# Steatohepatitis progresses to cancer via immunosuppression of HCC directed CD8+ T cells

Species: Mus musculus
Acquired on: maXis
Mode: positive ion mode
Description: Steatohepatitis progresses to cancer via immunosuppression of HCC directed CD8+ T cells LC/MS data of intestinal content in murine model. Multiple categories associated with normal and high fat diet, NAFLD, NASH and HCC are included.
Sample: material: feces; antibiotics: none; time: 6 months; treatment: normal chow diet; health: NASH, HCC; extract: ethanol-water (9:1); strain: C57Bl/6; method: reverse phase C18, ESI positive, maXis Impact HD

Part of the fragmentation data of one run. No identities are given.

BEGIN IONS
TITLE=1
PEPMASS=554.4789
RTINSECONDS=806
76.039 10
81.069 5
95.088 8
98.060 5
121.099 25
134.106 5
135.119 7
141.127 7
142.939 39
151.114 5
163.148 5
177.166 9
220.145 6
228.206 6
229.161 7
237.220 36
238.221 5
251.256 7
259.883 5
264.267 5
265.276 5
307.211 6
312.205 8
312.255 100
313.253 12
326.271 18
330.266 48
331.263 9
373.114 7
511.275 30
533.503 7
536.501 9
538.488 5
551.350 9
552.374 12
554.485 50
END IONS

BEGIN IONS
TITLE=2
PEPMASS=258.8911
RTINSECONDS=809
90.975 100
105.005 10
190.906 12
257.136 13
END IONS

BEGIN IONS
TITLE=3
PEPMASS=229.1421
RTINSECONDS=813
90.976 8
142.989 4
143.140 5
145.951 7
163.967 21
164.966 8
181.978 6
184.889 6
211.124 5
229.143 100
END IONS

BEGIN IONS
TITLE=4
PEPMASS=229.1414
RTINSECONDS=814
91.984 8
119.972 20
145.957 9
163.967 13
166.975 5
184.829 12
211.079 6
229.143 100
END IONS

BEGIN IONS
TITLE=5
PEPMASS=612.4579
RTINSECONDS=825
150.137 6
159.117 7
169.085 5
215.106 4
216.932 4
219.137 4
227.913 4
257.127 4
273.191 6
298.315 5
313.088 4
329.242 5
332.330 4
339.287 4
357.226 3
367.263 4
370.187 7
370.233 43
371.204 7
371.237 10
372.229 5
445.184 4
471.386 4
565.561 4
595.400 5
602.461 4
608.164 5
609.061 11
609.336 12
609.418 5
609.492 9
609.675 4
609.937 5
610.420 9
610.488 7
612.457 100
END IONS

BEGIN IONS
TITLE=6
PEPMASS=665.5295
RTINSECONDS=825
111.115 2
144.115 3
157.015 2
158.961 2
201.132 2
231.947 2
249.869 3
279.089 2
279.168 2
308.254 2
322.150 4
326.875 2
343.354 2
351.258 4
351.992 3
370.349 2
390.246 2
422.769 2
429.988 2
436.984 2
517.200 4
523.470 5
525.472 3
631.457 2
635.520 3
640.455 2
650.620 2
661.975 2
662.439 3
662.482 2
663.226 4
663.346 5
663.416 4
663.458 6
663.514 3
665.529 100
END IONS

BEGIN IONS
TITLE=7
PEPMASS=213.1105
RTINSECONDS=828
130.086 7
172.972 5
197.116 12
213.113 100
END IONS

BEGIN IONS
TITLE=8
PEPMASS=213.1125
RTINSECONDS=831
130.087 11
157.068 8
173.092 11
213.114 100
END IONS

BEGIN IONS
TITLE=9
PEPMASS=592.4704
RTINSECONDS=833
174.090 2
188.109 1
202.123 5
216.138 2
217.146 4
237.115 1
348.254 2
378.199 1
548.405 5
549.405 1
576.440 31
577.441 19
578.443 3
589.507 2
590.346 1
590.392 2
590.474 67
590.585 1
592.471 100
END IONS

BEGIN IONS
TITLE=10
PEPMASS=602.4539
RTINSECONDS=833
137.122 3
164.918 4
223.784 2
272.014 2
278.149 3
293.142 7
295.306 2
308.171 3
309.133 2
321.132 8
322.143 6
323.151 3
324.143 4
327.186 2
334.161 3
335.156 3
336.158 3
338.178 4
348.151 3
348.189 2
364.227 3
405.218 3
446.275 10
474.296 4
479.331 3
516.348 5
531.342 3
532.982 3
537.331 2
558.551 4
563.446 3
567.441 3
599.328 3
599.532 14
600.531 9
602.456 100
END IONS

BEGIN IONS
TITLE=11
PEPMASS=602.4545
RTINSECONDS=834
123.058 6
164.920 4
222.128 4
279.121 5
293.140 17
293.168 8
294.142 4
306.150 6
309.118 4
309.160 4
321.138 26
322.139 19
323.143 6
328.767 4
348.167 6
376.193 7
377.121 4
390.208 4
391.220 5
404.229 6
430.921 5
432.258 4
433.285 5
474.307 6
501.453 4
502.321 4
502.367 5
503.340 6
516.354 6
530.363 7
531.367 13
578.445 4
587.442 7
599.553 4
600.857 4
602.455 100
END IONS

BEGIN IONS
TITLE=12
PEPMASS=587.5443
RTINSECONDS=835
153.124 4
159.069 5
172.073 3
173.093 3
174.090 6
188.048 4
191.178 4
202.081 3
202.121 36
217.148 4
236.183 5
239.091 4
242.089 4
249.109 4
273.185 4
276.144 3
294.124 4
308.125 8
314.053 3
334.157 5
335.265 5
348.776 4
383.026 3
393.225 6
448.290 4
523.380 5
532.407 6
548.413 13
563.432 6
575.392 5
576.308 4
576.440 58
577.440 28
584.504 7
585.544 5
587.545 100
END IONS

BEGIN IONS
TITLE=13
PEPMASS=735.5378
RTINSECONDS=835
90.976 6
133.104 6
164.007 12
164.920 4
190.901 5
259.890 6
263.155 5
273.173 5
292.859 8
311.275 4
318.172 6
331.189 5
362.268 4
371.246 5
371.730 6
402.975 5
415.273 4
430.893 5
445.274 4
447.284 4
528.886 7
597.483 8
598.489 7
602.429 4
607.403 4
664.156 7
680.046 7
695.219 4
697.456 5
731.980 4
732.358 4
732.468 6
732.559 7
733.539 7
733.630 4
735.538 100
END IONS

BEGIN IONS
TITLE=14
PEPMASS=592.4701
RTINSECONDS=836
135.119 1
142.941 1
164.917 3
168.075 1
188.106 3
202.122 9
203.122 2
217.148 6
237.942 1
273.121 1
280.095 1
291.129 1
311.148 1
322.132 2
334.146 1
339.111 1
365.198 1
407.225 1
411.393 1
530.412 1
532.416 1
533.424 1
534.382 1
536.409 1
548.408 4
549.404 2
551.431 1
563.427 2
565.443 1
576.439 33
577.446 12
578.448 2
589.563 2
590.401 2
590.474 28
592.471 100
END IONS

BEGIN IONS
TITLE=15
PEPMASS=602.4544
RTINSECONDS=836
83.085 2
142.940 2
158.962 2
164.923 8
276.181 2
278.944 2
294.146 6
296.160 2
304.134 2
307.138 2
308.132 5
309.139 4
321.132 12
322.142 8
323.157 4
336.164 3
348.155 4
391.203 3
432.252 4
433.267 3
434.268 2
447.252 3
460.277 4
474.294 4
475.302 6
488.773 2
515.784 2
516.344 3
517.342 4
543.541 3
558.332 3
572.419 4
599.523 6
600.483 3
600.915 3
602.456 100
END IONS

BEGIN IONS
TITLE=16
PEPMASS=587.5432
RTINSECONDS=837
111.110 4
142.940 5
165.079 5
174.086 4
177.013 4
188.107 6
202.121 17
202.191 3
216.139 6
217.146 6
235.135 4
262.089 6
265.121 7
268.095 8
268.161 6
310.144 4
325.290 7
328.338 4
348.259 4
349.233 6
369.262 6
373.046 5
406.230 4
434.312 4
443.148 5
452.398 8
478.413 3
546.004 5
546.602 6
562.414 7
563.448 8
568.460 6
569.450 4
576.433 51
576.612 4
587.547 100
END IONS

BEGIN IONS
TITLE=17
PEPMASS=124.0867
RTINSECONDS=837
123.062 3
123.092 16
123.119 2
123.965 3
124.038 2
124.086 100
END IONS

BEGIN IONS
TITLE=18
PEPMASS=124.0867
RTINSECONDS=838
122.971 5
123.051 2
123.089 17
123.957 2
124.035 2
124.086 100
END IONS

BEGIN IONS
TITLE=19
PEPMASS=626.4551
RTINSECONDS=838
163.146 10
202.114 6
217.146 8
226.957 9
263.264 7
266.246 11
267.061 8
283.322 7
298.223 9
306.145 12
308.133 9
322.147 8
324.991 8
334.168 12
337.172 7
338.174 7
352.195 8
353.197 7
354.209 7
362.173 11
366.202 8
371.101 8
372.105 6
399.152 7
474.288 16
484.334 8
492.392 7
560.511 31
561.515 6
562.489 8
577.259 9
611.434 20
612.419 10
623.548 12
624.475 11
626.462 100
END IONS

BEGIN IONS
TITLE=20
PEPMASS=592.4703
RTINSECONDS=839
123.044 2
128.065 2
142.934 2
160.113 2
174.094 3
186.093 2
188.106 3
198.089 2
199.104 2
201.116 2
202.122 11
216.141 2
217.144 2
243.221 2
250.122 2
282.106 2
294.176 2
321.213 2
379.285 2
390.946 3
466.394 2
548.403 6
549.429 3
562.434 2
563.424 3
568.054 2
576.435 25
576.500 2
577.366 2
577.450 12
578.423 2
589.445 3
589.558 5
590.372 4
590.466 27
592.469 100
END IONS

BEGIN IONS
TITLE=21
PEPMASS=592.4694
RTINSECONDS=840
160.070 1
164.921 2
188.107 7
189.108 1
198.187 1
202.121 4
216.141 4
224.000 1
227.206 1
255.157 2
271.117 3
288.935 1
292.128 2
298.137 1
308.130 2
311.029 1
318.197 1
342.778 2
406.247 1
423.454 1
504.901 1
513.402 2
533.429 2
546.336 2
548.419 3
549.410 2
550.209 1
576.440 32
577.340 2
577.445 10
578.451 3
589.409 4
589.493 2
590.392 3
590.471 25
592.471 100
END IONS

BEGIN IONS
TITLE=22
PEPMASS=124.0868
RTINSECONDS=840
83.059 3
124.086 100
END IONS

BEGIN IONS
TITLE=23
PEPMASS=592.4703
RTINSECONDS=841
90.977 4
124.086 2
142.937 4
162.906 2
164.922 4
171.108 3
173.065 2
174.095 3
188.112 3
196.100 2
203.130 3
213.014 2
257.107 2
270.113 3
295.124 2
311.123 2
322.135 2
473.965 2
506.446 3
530.409 2
532.417 2
534.387 3
548.399 3
549.417 2
563.425 3
567.308 3
573.804 2
575.546 2
576.438 34
577.446 20
577.613 2
589.407 3
589.462 4
589.537 5
590.472 31
592.472 100
END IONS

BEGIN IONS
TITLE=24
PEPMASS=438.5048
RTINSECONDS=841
135.006 7
179.104 4
223.068 4
253.880 7
324.091 5
354.180 3
395.001 3
436.446 4
436.982 3
438.504 100
END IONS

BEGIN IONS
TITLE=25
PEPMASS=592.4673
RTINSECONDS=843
102.072 4
123.057 3
164.924 5
187.095 5
199.156 3
200.897 4
202.122 9
238.094 3
242.079 4
251.129 3
253.144 3
266.111 3
268.107 4
282.124 4
295.093 4
322.180 3
326.155 4
330.388 3
348.241 4
457.034 7
531.381 4
534.381 3
548.401 14
551.625 3
554.447 4
564.461 4
574.430 3
576.436 54
577.446 20
578.455 4
589.467 4
589.545 4
589.876 4
590.377 3
590.478 35
592.476 100
END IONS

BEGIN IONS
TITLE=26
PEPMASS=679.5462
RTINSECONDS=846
103.986 1
117.095 1
140.116 2
166.920 2
232.904 2
233.138 1
253.203 2
256.956 1
264.842 1
266.195 1
283.205 1
293.210 1
301.194 1
339.251 4
340.965 2
362.293 2
393.289 2
410.256 1
537.364 1
537.487 7
538.413 1
542.323 1
606.533 2
612.455 1
612.976 1
636.057 2
641.492 2
660.092 1
675.938 2
676.292 1
676.505 3
676.559 3
677.460 4
677.587 2
679.547 100
END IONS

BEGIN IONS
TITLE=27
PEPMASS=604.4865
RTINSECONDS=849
101.059 4
142.941 3
164.919 30
182.934 8
184.887 3
210.925 7
214.987 4
218.056 6
236.917 3
248.893 6
310.147 3
322.146 4
334.234 3
338.173 3
348.255 9
366.988 4
404.205 5
422.676 6
473.449 4
536.145 5
539.327 3
548.478 3
563.006 2
563.431 5
590.451 4
590.638 3
601.424 6
601.514 5
601.573 5
601.654 4
601.881 5
602.251 3
602.404 3
602.454 10
602.549 9
604.487 100
END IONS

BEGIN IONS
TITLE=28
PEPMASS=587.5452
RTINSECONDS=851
127.073 3
137.133 6
167.076 4
176.074 6
202.124 4
216.916 8
218.117 6
252.873 5
261.838 3
264.278 5
266.272 3
282.816 3
284.292 3
294.115 4
295.127 6
315.929 5
319.301 4
322.138 5
328.228 4
352.187 3
352.904 5
354.237 2
355.233 4
369.005 7
378.338 3
416.117 4
524.265 4
536.486 3
566.557 4
576.435 10
577.445 5
584.516 4
584.563 15
585.229 3
585.545 8
587.546 100
END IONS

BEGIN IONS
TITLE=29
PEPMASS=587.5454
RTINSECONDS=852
95.084 5
121.100 7
173.080 6
188.108 7
217.138 7
226.942 12
264.270 8
268.105 5
285.277 6
293.997 7
317.088 6
353.797 6
371.352 5
396.832 8
416.939 6
449.275 6
450.308 6
534.409 5
548.926 6
566.567 4
575.432 6
576.445 38
584.560 18
585.405 6
585.469 8
585.513 7
587.542 100
END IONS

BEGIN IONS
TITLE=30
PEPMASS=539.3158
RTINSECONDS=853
80.947 7
124.086 12
142.938 100
143.924 7
144.932 10
257.258 7
286.310 8
299.257 8
299.311 9
312.334 8
313.270 10
324.895 6
337.818 6
355.070 6
374.886 5
393.886 7
412.992 5
471.335 4
474.881 7
522.539 12
536.307 7
536.351 7
536.472 10
536.522 6
536.613 9
537.060 5
537.170 6
537.319 6
537.441 4
537.637 5
END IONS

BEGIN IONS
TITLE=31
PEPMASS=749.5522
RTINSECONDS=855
142.940 2
159.119 3
162.050 2
195.061 2
244.166 2
290.930 2
300.006 2
361.277 4
385.006 3
387.296 2
391.297 3
487.062 2
505.330 2
609.543 2
609.758 3
614.419 2
634.777 3
635.418 2
649.458 2
679.524 4
679.569 5
680.548 3
717.994 2
722.665 2
723.310 2
732.489 3
735.497 3
745.807 3
745.992 3
746.506 18
746.908 3
747.520 3
747.576 3
747.625 3
747.707 3
749.555 100
END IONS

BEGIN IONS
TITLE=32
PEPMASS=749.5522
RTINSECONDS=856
101.071 3
142.942 4
146.000 2
243.082 2
340.310 2
361.275 3
391.302 2
418.092 2
465.653 3
467.315 2
474.325 2
475.290 2
496.531 2
533.331 2
548.004 2
609.574 3
623.478 2
679.550 3
680.541 3
694.451 2
703.463 3
703.547 2
704.504 2
707.510 2
712.660 2
718.842 2
718.964 3
731.767 2
735.481 2
739.937 3
746.183 4
746.407 3
746.530 5
747.126 2
747.533 6
749.553 100
END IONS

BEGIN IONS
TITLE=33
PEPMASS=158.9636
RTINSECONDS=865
90.977 100
END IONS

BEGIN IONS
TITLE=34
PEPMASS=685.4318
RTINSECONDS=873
176.068 3
215.140 3
216.925 3
241.047 3
263.250 3
367.149 3
383.137 2
390.239 2
416.765 3
474.329 3
495.273 2
496.266 2
496.371 3
502.670 3
522.847 2
525.865 3
577.453 2
619.721 2
628.582 2
630.381 2
655.385 3
681.706 4
682.221 3
683.327 4
683.366 3
683.617 3
683.856 3
685.435 100
END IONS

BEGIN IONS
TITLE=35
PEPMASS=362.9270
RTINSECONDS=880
90.975 58
123.092 13
158.944 10
158.969 18
166.157 9
172.918 7
176.969 6
178.915 9
182.889 11
214.098 11
226.949 100
227.941 6
228.953 7
234.962 11
240.097 9
253.918 9
319.857 8
338.845 12
340.858 7
361.225 7
END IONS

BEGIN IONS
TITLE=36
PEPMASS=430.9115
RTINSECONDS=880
80.950 6
90.976 7
97.029 7
108.990 7
158.845 6
158.965 26
162.049 6
213.943 4
215.952 3
226.922 5
226.950 100
227.951 14
230.839 11
235.969 6
249.965 4
254.866 4
271.987 8
273.982 7
286.881 7
287.130 6
293.899 5
294.933 5
296.858 8
304.810 5
362.921 15
366.804 6
369.944 9
376.044 5
385.001 5
386.191 6
388.860 7
420.093 7
421.710 6
428.738 6
429.287 5
429.315 5
END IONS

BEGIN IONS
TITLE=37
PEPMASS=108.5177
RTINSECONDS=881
80.942 11
87.003 40
88.044 7
91.963 20
92.954 25
95.940 16
97.008 30
98.014 100
98.944 9
106.014 68
END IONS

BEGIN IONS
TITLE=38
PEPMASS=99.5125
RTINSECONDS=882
74.937 6
79.000 7
79.998 2
83.993 2
88.005 42
89.004 4
92.948 5
93.002 3
95.999 2
97.010 100
97.111 2
98.007 10
END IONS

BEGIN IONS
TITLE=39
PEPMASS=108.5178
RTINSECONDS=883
78.000 66
86.009 20
87.004 96
87.119 23
88.004 62
90.946 34
96.010 62
98.013 100
100.010 43
106.015 96
END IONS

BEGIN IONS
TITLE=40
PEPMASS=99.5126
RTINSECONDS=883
74.937 2
83.997 2
87.004 11
88.004 44
90.948 2
96.009 13
97.009 100
97.129 3
98.007 18
END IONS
